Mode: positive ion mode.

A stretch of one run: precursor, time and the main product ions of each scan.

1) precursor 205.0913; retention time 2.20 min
<pre>
85.067 1
89.061 1
123.046 1
126.041 1
127.074 1
135.045 1
139.052 2
141.091 1
145.015 1
148.057 4
149.037 1
149.093 1
161.066 12
163.032 2
163.923 1
169.042 1
169.129 1
170.126 1
173.198 1
181.036 1
183.079 17
189.043 1
190.000 1
190.052 1
194.061 1
201.134 1
205.091 100
</pre>

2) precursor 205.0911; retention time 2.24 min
<pre>
100.991 1
118.999 1
126.043 1
139.053 4
143.005 1
145.018 2
148.056 2
149.097 1
154.068 1
160.057 1
161.066 9
163.029 3
181.037 1
183.078 13
189.041 2
196.085 1
205.091 100
</pre>

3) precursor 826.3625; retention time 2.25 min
<pre>
146.043 3
146.059 3
160.043 15
162.054 4
185.055 4
187.054 3
190.050 3
217.060 15
218.062 3
243.045 2
252.087 9
255.041 4
280.079 7
303.081 2
305.078 5
306.080 2
307.091 11
308.094 2
321.094 6
331.076 2
349.086 34
350.089 6
359.121 5
393.108 3
411.125 5
439.116 38
440.118 9
456.144 100
457.146 29
458.143 6
826.371 6
</pre>

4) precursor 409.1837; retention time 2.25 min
<pre>
106.029 1
111.046 1
114.039 1
122.059 1
125.042 1
135.085 1
145.057 1
163.020 1
169.125 1
173.008 1
177.052 2
203.079 1
207.049 1
235.077 1
246.076 1
268.076 3
269.085 2
277.096 1
285.215 2
293.065 1
303.074 1
323.102 1
331.086 1
349.089 2
349.179 2
358.088 1
365.113 2
365.153 2
385.069 2
390.088 1
391.225 1
392.175 1
393.113 1
407.191 25
407.249 2
409.183 100
</pre>

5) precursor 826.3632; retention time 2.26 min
<pre>
160.043 12
162.048 2
185.053 5
187.057 6
217.062 9
235.070 3
243.048 2
252.087 5
279.096 4
280.082 12
297.104 3
306.078 4
307.094 3
308.082 2
321.093 6
331.074 4
345.072 2
349.088 29
350.083 4
359.119 2
393.111 3
405.132 2
439.115 41
440.121 9
441.120 4
456.067 2
456.144 100
457.147 23
458.155 4
</pre>

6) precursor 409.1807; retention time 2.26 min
<pre>
85.029 2
106.032 1
119.047 1
160.044 4
193.057 2
193.090 1
200.040 1
215.053 1
215.123 2
234.113 1
246.778 1
268.078 2
270.070 1
275.071 1
278.170 1
289.067 1
307.130 1
345.117 1
349.079 2
349.183 9
407.188 61
409.184 100
</pre>

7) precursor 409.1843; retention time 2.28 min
<pre>
349.182 9
407.190 100
409.184 100
</pre>

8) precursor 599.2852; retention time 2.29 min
<pre>
86.032 3
107.086 3
110.074 3
112.994 3
181.049 3
206.101 4
233.078 3
238.025 3
249.108 6
255.119 3
268.167 3
277.062 3
281.147 3
297.166 3
307.151 3
321.088 4
325.192 3
339.140 3
345.063 3
370.097 3
383.746 3
400.176 3
411.147 3
415.132 3
435.265 4
437.193 3
437.235 47
438.233 8
438.265 3
470.110 3
511.253 3
524.200 3
562.564 4
578.206 3
597.209 3
599.287 100
</pre>

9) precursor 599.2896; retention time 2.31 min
<pre>
81.069 9
127.048 7
141.134 8
149.056 8
181.048 7
183.046 10
214.145 9
255.123 13
257.139 12
258.081 9
263.101 9
265.118 8
267.128 9
268.047 7
268.130 11
275.077 6
281.146 8
289.102 8
295.994 11
326.106 6
353.147 7
359.161 7
378.131 7
392.737 8
435.161 8
437.233 40
443.232 7
454.654 7
467.195 10
479.250 7
489.014 7
497.242 8
522.164 10
597.256 7
597.324 8
599.288 100
</pre>

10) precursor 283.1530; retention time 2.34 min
<pre>
83.048 10
85.028 10
89.060 6
99.028 6
105.071 6
111.080 6
121.041 6
133.026 8
133.073 9
133.098 6
135.023 6
135.046 6
149.023 7
177.000 7
179.072 7
180.043 8
190.128 7
195.101 6
199.112 6
203.054 6
205.098 9
218.096 6
218.122 6
225.080 6
236.154 10
236.944 6
238.143 8
250.074 9
251.085 15
253.083 7
261.101 9
264.173 7
265.147 17
267.171 7
281.136 10
283.150 100
</pre>

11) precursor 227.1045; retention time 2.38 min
<pre>
90.014 1
113.965 1
124.993 1
126.044 1
127.077 1
133.084 1
139.050 2
141.074 1
145.004 1
145.038 1
146.020 1
147.069 1
160.055 1
161.064 5
163.029 6
163.058 1
164.031 1
166.102 1
167.073 1
174.073 2
179.047 1
181.037 1
183.078 7
189.045 1
190.046 1
191.049 1
191.190 1
194.069 1
205.092 12
205.122 1
207.055 8
208.142 1
218.837 1
227.105 100
</pre>

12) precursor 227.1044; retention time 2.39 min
<pre>
89.062 2
124.123 1
126.044 2
137.012 1
139.052 4
145.017 2
148.055 1
152.067 2
161.065 7
163.029 7
169.088 1
181.039 2
183.077 8
184.078 1
189.042 1
193.036 1
196.084 1
203.081 1
205.036 1
205.090 13
206.097 1
207.056 5
208.058 1
209.159 1
225.064 1
227.104 100
</pre>

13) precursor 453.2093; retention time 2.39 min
<pre>
83.086 1
131.094 1
134.070 1
145.052 1
149.060 1
154.046 1
157.993 1
183.052 1
184.093 2
191.113 1
213.087 1
219.123 2
223.069 1
227.102 2
233.070 1
235.069 1
252.118 1
259.052 1
263.068 2
281.077 1
308.106 1
319.056 1
321.093 1
323.227 1
327.122 1
351.689 2
361.124 1
390.185 1
393.204 5
394.211 1
408.208 1
409.162 1
409.201 1
439.141 2
451.214 28
453.211 100
</pre>

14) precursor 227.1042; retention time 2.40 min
<pre>
89.061 2
96.033 1
114.041 1
118.030 1
123.080 1
124.992 1
126.043 2
130.047 1
139.052 2
143.001 1
145.019 2
148.063 2
151.083 1
156.055 1
158.108 1
161.065 13
163.030 6
174.079 2
178.037 1
179.027 1
181.037 2
183.078 14
183.131 1
187.019 1
189.044 4
196.087 1
205.031 1
205.091 20
206.112 1
207.053 7
208.057 1
208.137 1
209.116 1
209.149 2
225.068 2
227.104 100
</pre>

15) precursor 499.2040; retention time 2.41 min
<pre>
82.070 4
93.070 5
107.050 4
122.037 10
130.021 6
137.042 6
137.061 31
147.043 5
166.037 5
177.108 5
189.045 18
207.053 6
214.048 4
227.105 10
231.052 5
241.090 4
251.081 17
271.096 32
272.101 6
274.127 5
277.099 8
321.135 8
347.140 6
359.207 5
365.154 7
374.111 5
409.174 4
453.137 5
453.201 100
454.207 25
456.276 6
479.251 13
480.231 5
481.247 5
496.287 4
497.254 33
</pre>

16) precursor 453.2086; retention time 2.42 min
<pre>
160.042 3
182.058 2
246.060 3
275.111 2
393.212 7
434.178 2
451.216 98
453.210 100
</pre>

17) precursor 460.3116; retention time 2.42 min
<pre>
89.061 24
103.038 14
113.017 7
133.088 36
158.997 9
169.094 6
177.119 19
182.094 9
188.106 6
191.021 7
209.102 6
211.070 11
237.075 6
247.087 9
248.059 6
250.072 16
263.018 6
282.092 6
288.104 14
288.973 8
303.061 6
310.187 7
314.044 6
326.199 6
347.173 8
348.185 6
357.162 7
381.061 6
381.127 7
393.206 7
402.148 6
415.256 56
440.209 7
445.151 7
458.261 6
460.316 100
</pre>

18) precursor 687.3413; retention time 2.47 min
<pre>
156.013 11
198.024 4
211.070 5
284.970 4
285.017 7
309.172 4
315.149 3
345.123 4
350.013 4
351.172 4
352.902 3
367.219 4
374.120 4
381.187 3
402.068 3
411.700 3
413.134 4
464.068 3
471.231 4
515.172 4
517.070 3
519.135 3
525.282 28
526.292 5
541.166 4
541.543 4
547.700 3
552.029 4
600.174 3
624.990 3
644.224 5
652.588 4
669.129 3
685.086 4
685.382 6
687.346 100
</pre>

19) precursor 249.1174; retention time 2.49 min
<pre>
89.060 1
99.042 1
115.054 1
123.085 1
125.018 1
126.045 1
133.090 1
138.045 1
139.052 4
145.018 4
148.066 1
148.082 1
148.968 1
157.031 1
161.064 6
162.068 1
163.025 2
170.082 1
174.070 4
181.038 3
183.076 5
189.043 4
196.082 2
205.094 3
206.091 2
207.056 4
225.056 2
226.069 1
226.097 1
227.105 17
228.107 3
233.068 8
249.118 100
</pre>

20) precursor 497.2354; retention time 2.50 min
<pre>
123.054 1
126.038 2
130.055 1
135.056 2
137.064 1
145.016 1
151.036 1
163.078 1
181.049 2
182.055 1
203.109 1
211.092 1
214.109 1
249.116 2
250.117 1
251.092 1
253.127 3
267.132 1
284.109 1
285.033 1
305.101 1
314.156 1
319.118 1
323.103 1
327.110 1
355.066 1
379.976 1
380.136 1
408.088 2
412.219 1
437.091 1
451.180 1
477.306 1
480.188 2
495.246 10
497.234 100
</pre>

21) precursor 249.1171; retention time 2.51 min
<pre>
89.059 1
115.049 1
126.044 1
129.075 1
135.050 1
139.051 5
145.017 4
148.061 1
152.058 2
159.087 1
161.066 9
163.029 4
163.052 1
174.071 2
175.073 1
181.042 1
183.079 8
189.043 2
196.086 2
198.154 1
203.069 2
204.080 1
205.038 1
205.090 7
206.095 1
207.056 8
218.098 1
225.061 2
227.105 18
228.060 1
228.113 1
231.053 1
233.068 7
234.080 1
249.118 100
</pre>

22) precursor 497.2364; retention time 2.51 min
<pre>
97.030 1
104.071 1
137.063 1
173.065 1
182.048 1
199.067 1
199.116 1
199.139 1
212.110 1
215.127 1
226.002 1
239.071 1
249.116 9
255.120 1
278.126 1
286.166 1
287.020 1
293.075 1
322.963 1
328.003 1
337.108 1
341.057 1
341.875 1
344.059 1
359.034 1
365.039 1
393.137 1
405.078 1
437.241 2
452.170 1
453.199 2
478.184 1
482.171 1
495.240 25
495.583 1
497.236 100
</pre>

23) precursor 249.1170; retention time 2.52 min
<pre>
100.991 1
102.013 1
105.041 1
115.057 1
125.059 1
126.044 2
129.076 1
131.085 1
135.051 1
145.024 1
148.057 2
152.061 1
157.065 1
158.074 1
159.077 1
160.090 1
161.064 6
162.065 1
163.028 3
171.085 2
172.048 1
181.040 1
183.078 6
188.078 1
189.044 5
189.094 1
190.064 1
205.089 6
206.094 1
207.056 5
219.099 1
221.079 1
227.104 11
229.107 1
233.071 9
249.117 100
</pre>

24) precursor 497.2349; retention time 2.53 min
<pre>
82.038 1
124.002 1
181.041 1
193.045 1
207.951 1
226.121 1
235.170 1
249.117 5
250.116 2
266.185 1
267.130 2
268.099 1
279.122 1
291.065 1
296.031 1
300.180 1
301.145 1
305.007 1
320.115 2
321.736 1
323.118 1
323.186 1
324.148 1
328.198 1
339.164 1
368.105 1
410.226 1
422.179 1
437.065 1
437.235 7
476.205 1
479.255 1
495.114 1
495.161 1
495.243 40
497.237 100
</pre>

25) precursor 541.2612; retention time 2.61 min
<pre>
127.092 1
129.071 1
143.082 1
151.037 2
159.085 1
167.028 2
173.054 1
173.084 1
174.074 1
181.049 5
185.062 1
194.089 1
197.079 1
205.042 1
219.099 2
227.087 1
228.919 2
249.119 1
251.127 1
271.130 5
272.131 1
295.090 1
313.053 1
361.134 1
372.099 1
375.117 2
377.154 2
430.656 1
437.198 1
481.261 1
487.178 1
490.170 1
524.141 1
538.147 1
539.270 9
541.262 100
</pre>

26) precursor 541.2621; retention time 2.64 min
<pre>
137.068 1
138.041 1
151.046 1
181.050 10
182.048 3
198.057 2
199.062 2
230.070 1
233.053 1
255.161 1
271.133 1
281.132 2
286.037 1
325.092 3
343.105 3
409.063 1
432.166 2
461.110 1
481.259 8
481.329 1
538.188 2
538.224 1
539.268 57
541.263 100
</pre>

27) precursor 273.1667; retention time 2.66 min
<pre>
94.042 2
98.069 2
100.079 2
137.059 2
151.040 3
152.063 2
153.097 2
163.029 3
191.145 2
192.101 2
197.083 2
206.046 2
213.091 3
214.136 2
216.032 4
220.087 2
227.105 4
228.064 2
229.075 2
232.056 2
233.067 2
241.087 2
244.080 3
247.085 2
248.096 2
249.118 2
250.116 3
252.085 2
253.087 3
256.150 2
257.044 2
259.080 2
261.056 2
265.280 2
271.131 17
273.167 100
</pre>

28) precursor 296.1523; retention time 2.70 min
<pre>
89.062 5
105.070 5
111.042 10
121.032 5
129.049 12
139.056 5
151.041 7
159.061 8
170.995 5
177.058 5
189.046 4
190.043 6
205.101 4
209.059 5
211.045 5
213.085 5
220.101 5
225.085 5
231.021 5
237.058 5
250.119 5
251.084 5
251.147 6
252.008 5
257.823 6
258.018 6
261.153 7
272.147 7
273.140 6
277.123 5
278.112 6
279.139 11
279.196 6
285.098 5
294.140 11
296.154 100
</pre>

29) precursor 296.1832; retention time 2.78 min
<pre>
80.055 20
85.026 2
87.045 3
89.060 81
90.064 7
99.041 2
102.067 22
107.071 4
111.073 7
117.093 4
124.081 21
133.085 100
134.088 6
142.087 6
145.099 2
146.093 25
152.102 2
155.098 23
165.092 2
168.108 6
173.100 4
175.108 2
177.112 29
178.114 5
187.122 3
221.142 6
235.075 2
235.165 3
239.151 7
265.159 5
277.144 4
280.187 2
283.175 4
296.184 2
</pre>

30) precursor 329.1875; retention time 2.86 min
<pre>
87.046 7
89.060 100
91.066 7
102.070 8
131.071 11
133.087 98
134.093 11
137.024 7
137.062 9
138.061 9
139.081 7
140.069 7
143.080 7
144.078 74
155.103 7
166.092 81
170.034 7
175.096 12
177.112 44
188.102 39
191.091 7
191.147 6
199.137 7
211.117 7
221.138 17
237.089 13
239.139 9
259.144 8
266.101 7
303.140 9
311.085 7
311.130 11
312.124 10
315.056 7
318.729 7
327.164 12
</pre>
